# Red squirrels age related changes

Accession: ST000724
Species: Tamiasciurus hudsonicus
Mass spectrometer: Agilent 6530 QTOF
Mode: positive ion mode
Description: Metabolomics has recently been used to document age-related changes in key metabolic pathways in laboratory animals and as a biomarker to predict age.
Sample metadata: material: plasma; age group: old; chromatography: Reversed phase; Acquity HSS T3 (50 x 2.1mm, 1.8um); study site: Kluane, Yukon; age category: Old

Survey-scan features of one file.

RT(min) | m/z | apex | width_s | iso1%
23.88 | 854.701 | 6.0e3 | 3 | -
23.88 | 481.369 | 4.9e3 | 3 | -
23.89 | 453.335 | 1.0e4 | 5 | -
23.89 | 918.723 | 4.2e3 | 3 | -
23.89 | 657.506 | 4.0e3 | 6 | 55
23.89 | 189.638 | 9.2e3 | 3 | 27
23.89 | 169.123 | 3.7e3 | 2 | -
23.89 | 676.527 | 3.5e3 | 4 | 54
23.90 | 803.598 | 1.6e4 | 5 | -
23.90 | 804.588 | 9.7e3 | 2 | -
23.90 | 727.572 | 6.9e3 | 4 | -
23.90 | 790.573 | 3.5e3 | 10 | -
23.90 | 299.295 | 3.2e3 | 3 | -
23.90 | 516.364 | 3.0e3 | 3 | -
23.90 | 343.192 | 2.9e3 | 4 | -
23.91 | 620.493 | 1.9e4 | 3 | 39
23.91 | 566.876 | 1.2e4 | 3 | -
23.91 | 585.359 | 1.2e4 | 3 | 41
23.91 | 850.059 | 1.1e4 | 3 | -
23.91 | 578.451 | 1.1e4 | 4 | 45
23.91 | 322.679 | 9.5e3 | 4 | 43
23.91 | 649.331 | 9.3e3 | 5 | 41
23.91 | 575.362 | 9.1e3 | 3 | 63
23.91 | 442.322 | 8.1e3 | 3 | -
23.91 | 313.690 | 6.3e3 | 6 | 48
23.91 | 74.097 | 5.9e3 | 4 | -
23.91 | 434.143 | 5.4e3 | 4 | -
23.91 | 323.678 | 5.1e3 | 4 | 40
23.91 | 524.371 | 4.2e3 | 6 | -
23.91 | 294.178 | 3.4e3 | 6 | -
23.92 | 849.059 | 1.5e4 | 2 | 137
23.92 | 688.333 | 4.5e3 | 4 | 54
23.92 | 848.060 | 4.3e3 | 3 | -
23.92 | 979.171 | 3.6e3 | 2 | 86
23.92 | 576.860 | 3.6e3 | 4 | -
23.92 | 379.216 | 3.6e3 | 3 | -
23.93 | 831.575 | 2.1e4 | 3 | 100
23.93 | 606.488 | 5.0e3 | 2 | 46
23.93 | 843.058 | 3.7e3 | 3 | -
23.94 | 823.574 | 2.1e4 | 3 | 95
23.94 | 537.417 | 3.5e3 | 5 | 39
23.94 | 963.173 | 3.0e3 | 2 | 132
23.94 | 815.583 | 1.8e4 | 3 | 90
23.94 | 558.379 | 1.6e4 | 3 | 55
23.94 | 825.073 | 1.1e4 | 4 | 48
23.94 | 672.338 | 6.2e3 | 4 | 53
23.94 | 567.869 | 4.8e3 | 4 | 90
23.95 | 550.387 | 1.2e4 | 2 | 30
23.95 | 550.882 | 6.2e3 | 3 | 58
23.95 | 626.331 | 4.9e3 | 5 | -
23.95 | 562.451 | 4.3e3 | 6 | -
23.95 | 915.143 | 3.3e3 | 2 | 120
23.96 | 983.734 | 1.6e4 | 3 | 61
23.96 | 752.523 | 1.3e4 | 6 | 47
23.96 | 633.336 | 1.0e4 | 5 | 38
23.96 | 615.363 | 8.5e3 | 4 | 38
23.96 | 805.567 | 7.3e3 | 8 | 48
23.96 | 590.478 | 4.1e3 | 6 | -
23.96 | 431.354 | 4.0e3 | 4 | 38
23.96 | 315.681 | 3.7e3 | 5 | -
23.97 | 742.539 | 9.8e3 | 4 | -
23.97 | 314.682 | 7.0e3 | 4 | 39
23.97 | 384.746 | 4.1e3 | 5 | 44
23.97 | 627.337 | 3.7e3 | 5 | -
23.97 | 700.565 | 3.3e3 | 4 | -
23.97 | 744.552 | 3.2e3 | 9 | 53
23.98 | 715.574 | 8.7e3 | 5 | 49
23.98 | 750.556 | 3.2e3 | 5 | 53
23.99 | 804.565 | 1.6e4 | 8 | -
23.99 | 768.554 | 7.9e3 | 4 | 43
23.99 | 726.544 | 6.4e3 | 4 | -
23.99 | 830.614 | 3.9e3 | 7 | -
23.99 | 784.576 | 3.7e3 | 8 | 62
23.99 | 786.596 | 8.5e3 | 9 | 45
23.99 | 820.553 | 3.6e3 | 8 | 66
24.00 | 99.969 | 1.7e4 | 8 | -
24.00 | 814.592 | 5.8e3 | 14 | 58
24.00 | 855.731 | 3.5e3 | 7 | -
24.01 | 186.981 | 1.9e4 | 8 | 12
24.01 | 409.754 | 9.6e3 | 6 | 58
24.01 | 369.352 | 8.7e3 | 7 | -
24.01 | 101.965 | 7.2e3 | 8 | -
24.01 | 174.958 | 6.8e3 | 7 | -
24.01 | 138.972 | 4.0e3 | 8 | -
24.02 | 140.995 | 1.6e4 | 8 | -
24.02 | 141.960 | 1.3e4 | 8 | -
24.02 | 671.575 | 1.1e4 | 5 | 55
24.02 | 702.546 | 8.8e3 | 4 | -
24.02 | 896.768 | 6.3e3 | 5 | -
24.02 | 182.969 | 6.2e3 | 8 | -
24.02 | 142.990 | 5.8e3 | 8 | -
24.02 | 897.764 | 5.8e3 | 5 | 60
24.02 | 917.722 | 5.7e3 | 5 | 66
24.02 | 872.766 | 5.1e3 | 5 | -
24.02 | 176.953 | 4.8e3 | 7 | -
24.02 | 864.566 | 4.7e3 | 6 | 52
24.02 | 860.528 | 3.4e3 | 3 | 56
24.02 | 921.746 | 3.3e3 | 5 | 67
24.02 | 829.611 | 3.2e3 | 5 | -
24.02 | 113.976 | 3.2e3 | 8 | -
24.02 | 155.003 | 3.1e3 | 8 | -
24.03 | 127.957 | 1.0e4 | 8 | -
24.03 | 853.718 | 6.8e3 | 5 | -
24.03 | 420.775 | 6.3e3 | 4 | 53
24.03 | 724.529 | 4.0e3 | 3 | -
24.03 | 133.931 | 3.7e3 | 7 | -
24.03 | 874.780 | 3.6e3 | 6 | -
24.03 | 829.623 | 3.3e3 | 4 | -
24.03 | 655.490 | 3.3e3 | 4 | 49
24.03 | 927.741 | 3.2e3 | 4 | 64
24.04 | 159.983 | 6.2e3 | 8 | 18
24.04 | 167.009 | 4.9e3 | 8 | -
24.04 | 848.579 | 1.5e4 | 5 | -
24.04 | 718.540 | 1.0e4 | 4 | 49
24.04 | 850.596 | 7.9e3 | 6 | 49
24.04 | 740.523 | 5.7e3 | 3 | -
24.04 | 854.584 | 4.0e3 | 2 | -
24.04 | 840.544 | 3.4e3 | 3 | -
24.04 | 214.988 | 3.2e3 | 9 | -
24.04 | 876.575 | 3.0e3 | 3 | -
24.05 | 476.315 | 7.3e3 | 4 | -
24.05 | 589.249 | 6.9e3 | 4 | 39
24.05 | 691.576 | 3.2e3 | 4 | -
24.05 | 858.498 | 2.9e3 | 3 | -
24.06 | 752.040 | 5.2e3 | 6 | 54
24.07 | 749.036 | 8.4e3 | 5 | 97
24.07 | 741.533 | 3.2e3 | 8 | -
24.08 | 776.576 | 6.3e3 | 6 | 51
24.08 | 758.020 | 4.5e3 | 4 | 78
24.09 | 401.266 | 1.0e4 | 6 | -
24.09 | 731.532 | 1.3e4 | 4 | 81
24.09 | 401.763 | 9.9e3 | 6 | 46
24.09 | 728.028 | 3.6e3 | 4 | -
24.10 | 399.763 | 5.1e3 | 6 | -
24.10 | 731.033 | 4.0e3 | 4 | -
24.10 | 184.073 | 3.0e3 | 5 | -
24.11 | 400.764 | 2.1e4 | 6 | -
24.11 | 380.251 | 1.6e4 | 6 | 47
24.11 | 798.505 | 1.3e4 | 5 | 57
24.11 | 381.250 | 7.9e3 | 6 | 41
24.11 | 379.252 | 5.2e3 | 6 | 44
24.11 | 397.263 | 4.8e3 | 6 | -
24.12 | 787.532 | 6.2e3 | 5 | -
24.12 | 805.512 | 3.9e3 | 4 | -
24.12 | 392.759 | 2.9e3 | 8 | -
24.13 | 846.560 | 1.4e4 | 4 | 52
24.13 | 852.553 | 1.0e4 | 4 | 56
24.13 | 831.570 | 9.5e3 | 6 | -
24.13 | 800.541 | 3.5e3 | 4 | -
24.14 | 728.554 | 1.4e4 | 4 | -
24.14 | 750.540 | 5.8e3 | 4 | 47
24.14 | 783.541 | 5.7e3 | 6 | -
24.14 | 848.575 | 1.2e4 | 5 | 46
24.14 | 901.725 | 9.1e3 | 4 | 57
24.14 | 877.726 | 7.8e3 | 4 | 67
24.14 | 879.738 | 6.6e3 | 4 | 56
24.14 | 671.576 | 3.7e3 | 4 | 57
24.14 | 176.953 | 3.1e3 | 4 | -
24.14 | 553.390 | 3.1e3 | 4 | 38
24.15 | 403.755 | 5.4e3 | 4 | 54
24.15 | 774.043 | 5.2e3 | 3 | 113
24.16 | 706.547 | 1.6e4 | 3 | 45
24.16 | 361.168 | 3.8e3 | 4 | -
24.16 | 143.030 | 3.6e3 | 85 | -
24.16 | 896.541 | 2.9e3 | 3 | -
24.17 | 826.041 | 5.1e3 | 3 | -
24.17 | 794.540 | 4.9e3 | 8 | 85
24.17 | 804.037 | 3.7e3 | 5 | -
24.17 | 834.536 | 3.4e3 | 3 | 75
24.18 | 391.755 | 1.2e4 | 3 | 46
24.18 | 817.045 | 4.8e3 | 2 | -
24.18 | 464.314 | 4.0e3 | 4 | 35
24.18 | 764.525 | 3.9e3 | 3 | 62
24.18 | 835.530 | 3.1e3 | 6 | -
24.19 | 814.039 | 7.0e3 | 3 | 29
24.19 | 823.033 | 4.2e3 | 7 | 63
24.21 | 418.749 | 4.1e3 | 8 | 77
24.22 | 801.542 | 1.8e4 | 5 | 99
24.22 | 810.025 | 3.0e3 | 6 | -
24.23 | 810.531 | 9.9e3 | 4 | 81
24.23 | 788.539 | 9.1e3 | 5 | 96
24.23 | 740.526 | 8.0e3 | 5 | 48
24.23 | 797.529 | 4.8e3 | 8 | 95
24.24 | 502.330 | 1.4e4 | 8 | 31
24.24 | 419.749 | 1.1e4 | 6 | 50
24.24 | 337.167 | 9.2e3 | 7 | 22
24.24 | 398.255 | 6.2e3 | 7 | 33
24.24 | 285.133 | 5.3e3 | 7 | 52
24.24 | 792.036 | 4.9e3 | 8 | -
24.24 | 762.525 | 4.0e3 | 5 | -
24.24 | 775.050 | 3.6e3 | 5 | 125
24.24 | 406.741 | 3.5e3 | 7 | 61
24.24 | 420.748 | 5.3e3 | 6 | 28
24.24 | 813.543 | 2.9e3 | 3 | -
24.25 | 751.572 | 2.0e4 | 4 | 48
24.25 | 384.272 | 7.2e3 | 4 | 47
24.25 | 678.541 | 4.7e3 | 4 | 45
24.25 | 866.523 | 4.4e3 | 9 | 64
24.26 | 367.336 | 1.0e4 | 4 | 32
24.26 | 615.262 | 8.8e3 | 9 | 44
